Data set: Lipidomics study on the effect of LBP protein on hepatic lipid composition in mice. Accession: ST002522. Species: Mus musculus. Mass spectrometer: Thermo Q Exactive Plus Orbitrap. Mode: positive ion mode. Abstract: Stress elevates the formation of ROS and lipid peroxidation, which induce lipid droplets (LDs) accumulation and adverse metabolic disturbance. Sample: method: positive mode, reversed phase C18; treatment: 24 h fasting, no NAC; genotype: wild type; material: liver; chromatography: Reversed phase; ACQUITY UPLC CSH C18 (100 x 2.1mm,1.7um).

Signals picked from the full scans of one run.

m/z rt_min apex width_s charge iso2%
688.583 10.46 5.9e6 7 1 -
311.236 10.46 5.0e6 10 1 -
623.503 10.46 3.3e6 11 1 -
293.226 10.46 1.8e6 9 - -
1330.017 10.46 7.7e5 6 - -
385.273 10.47 9.9e6 10 1 -
596.524 10.47 9.6e6 6 1 -
534.523 10.47 5.4e6 6 - -
601.480 10.47 1.6e6 5 - -
520.507 10.47 1.4e6 10 - -
566.549 10.47 1.2e6 5 - -
552.534 10.49 9.1e6 6 1 -
681.485 10.49 4.1e6 9 1 -
363.288 10.49 3.6e6 5 1 -
649.519 10.49 3.0e6 9 1 -
625.518 10.49 2.4e6 7 - -
822.635 10.51 7.7e6 7 1 -
874.783 10.51 5.3e6 10 1 -
809.585 10.51 4.5e6 31 - -
832.582 10.51 4.0e6 30 - -
900.798 10.51 4.0e6 4 1 -
872.768 10.51 3.7e6 14 - -
876.797 10.51 3.5e6 11 1 -
820.583 10.51 3.4e6 9 1 -
740.522 10.51 2.8e6 14 1 -
780.548 10.51 2.3e6 6 1 -
646.539 10.51 2.3e6 8 1 -
848.768 10.51 1.9e6 8 - -
896.768 10.51 1.8e6 11 - -
742.537 10.51 1.5e6 12 - -
903.818 10.51 1.4e6 29 - -
1252.777 10.51 9.5e5 8 - -
754.573 10.52 1.0e7 5 1 -
770.604 10.52 3.1e6 6 - -
818.601 10.52 1.9e6 6 - -
684.236 10.52 1.4e6 5 - -
1356.030 10.52 1.4e6 5 1 -
684.889 10.52 1.3e6 4 - -
764.572 10.54 3.2e6 16 - -
836.543 10.54 2.2e6 26 1 -
358.367 10.54 7.9e5 4 - -
766.610 10.56 8.3e6 6 1 -
736.586 10.57 8.7e6 6 1 -
816.549 10.57 3.2e6 6 1 -
1588.125 10.57 3.1e6 4 1 -
1562.112 10.57 1.6e6 7 1 -
1594.171 10.57 9.4e5 4 - -
282.278 10.57 7.7e5 16 - -
200.402 10.57 7.2e5 6 - -
792.621 10.57 6.2e5 6 - -
822.596 10.59 5.0e6 8 1 -
1564.127 10.59 3.4e6 5 1 -
888.646 10.59 2.8e6 5 1 -
209.654 10.59 1.6e6 6 - -
200.151 10.59 1.5e6 5 - -
605.514 10.59 9.2e5 8 - -
209.905 10.59 8.1e5 7 - -
860.613 10.61 4.9e6 6 1 -
1540.127 10.61 3.6e6 5 1 32
629.550 10.61 2.5e6 6 1 -
1538.111 10.61 2.1e6 7 1 -
1608.190 10.61 1.5e6 8 - -
587.503 10.61 1.3e6 8 - -
1571.176 10.61 9.6e5 5 - -
209.660 10.61 9.0e5 7 - -
871.688 10.61 7.5e5 8 - -
1580.161 10.61 6.1e5 8 - -
665.462 10.61 5.2e5 12 - -
627.496 10.63 3.8e6 9 1 12
884.612 10.63 1.1e6 7 - -
643.470 10.63 1.1e6 7 - -
620.488 10.65 6.5e6 6 1 -
597.412 10.65 4.4e6 6 1 -
848.652 10.65 4.1e6 7 1 -
732.553 10.65 3.8e6 10 1 -
1522.117 10.65 2.4e6 5 1 37
738.600 10.65 2.1e6 12 1 -
1546.117 10.65 1.2e6 4 - -
584.561 10.65 1.1e6 5 - -
928.626 10.65 9.3e5 6 - -
578.549 10.65 7.6e5 4 - -
613.480 10.65 7.2e5 10 - -
702.543 10.66 1.1e7 5 1 -
774.540 10.66 5.1e6 7 1 -
715.527 10.66 4.0e6 7 1 -
611.540 10.66 2.0e6 7 1 -
760.638 10.66 1.8e6 4 - -
731.500 10.66 1.4e6 4 1 -
1520.101 10.66 1.1e6 4 1 -
1548.124 10.66 7.3e5 5 - -
633.529 10.66 6.3e5 11 - -
365.304 10.66 6.0e5 6 - -
724.525 10.66 5.2e5 11 - -
1504.109 10.68 3.6e6 4 1 40
1564.145 10.68 9.8e5 5 - -
502.292 10.68 9.0e5 5 - -
799.638 10.68 8.4e5 8 - -
383.330 10.68 7.6e5 17 - -
1530.133 10.68 7.3e5 12 - -
484.281 10.68 6.5e5 4 - -
